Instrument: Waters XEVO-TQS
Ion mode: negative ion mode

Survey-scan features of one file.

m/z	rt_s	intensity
156.164	102	1.1e6
178.514	102	8.1e5
59.395	104	6.0e6
136.247	104	3.7e6
61.829	104	2.8e6
155.780	104	2.6e6
135.927	104	2.2e6
203.424	104	2.0e6
224.813	104	2.0e6
182.548	104	1.8e6
169.356	104	1.7e6
217.576	104	1.6e6
61.509	104	1.3e6
155.652	104	1.3e6
135.287	106	6.8e6
169.100	106	5.0e6
135.351	106	4.1e6
168.972	106	2.8e6
225.069	106	2.0e6
135.543	106	1.9e6
226.862	106	1.8e6
141.307	106	1.8e6
183.381	106	1.3e6
158.021	106	1.2e6
157.317	106	1.2e6
169.420	106	1.1e6
133.237	108	9.6e6
133.301	108	6.2e6
203.232	108	4.1e6
202.720	108	2.5e6
155.395	108	1.4e6
212.902	108	1.2e6
202.592	112	2.0e6
238.708	112	1.7e6
157.765	112	1.4e6
234.226	114	1.1e7
230.256	114	7.8e6
236.211	114	3.2e6
236.595	116	9.0e6
183.188	116	2.0e6
214.951	116	1.6e6
158.918	116	1.1e6
112.616	116	1.0e6
238.644	118	2.9e6
238.772	118	2.4e6
238.580	118	2.3e6
214.567	118	2.0e6
221.867	118	1.9e6
213.158	118	1.9e6
112.936	118	1.6e6
217.384	120	5.3e6
328.547	120	3.5e6
212.774	120	3.3e6
239.028	120	2.4e6
135.479	120	2.2e6
156.740	120	2.1e6
257.599	120	2.1e6
239.157	120	1.9e6
254.973	120	1.6e6
322.656	120	1.6e6
157.701	120	1.2e6
135.223	122	1.4e7
231.024	122	1.4e7
231.152	122	1.4e7
230.384	122	1.2e7
332.709	122	9.0e6
332.389	122	7.6e6
328.355	122	7.2e6
136.375	122	7.1e6
334.438	122	7.0e6
235.314	122	6.9e6
231.280	122	6.7e6
334.822	122	5.4e6
334.310	122	5.2e6
334.502	122	5.1e6
334.374	122	4.7e6
333.157	122	4.6e6
336.615	122	4.3e6
231.344	122	4.1e6
156.932	122	3.9e6
328.611	122	3.5e6
328.483	122	3.5e6
156.676	122	2.8e6
158.982	122	2.3e6
215.079	122	2.2e6
157.060	122	2.2e6
156.420	122	2.2e6
226.029	122	2.1e6
225.709	122	2.1e6
329.123	122	2.1e6
133.365	122	2.0e6
253.821	122	1.9e6
215.143	122	1.8e6
113.064	122	1.8e6
230.128	122	1.7e6
181.075	122	1.6e6
189.976	122	1.6e6
180.755	122	1.4e6
159.494	122	1.1e6
231.088	124	1.4e7
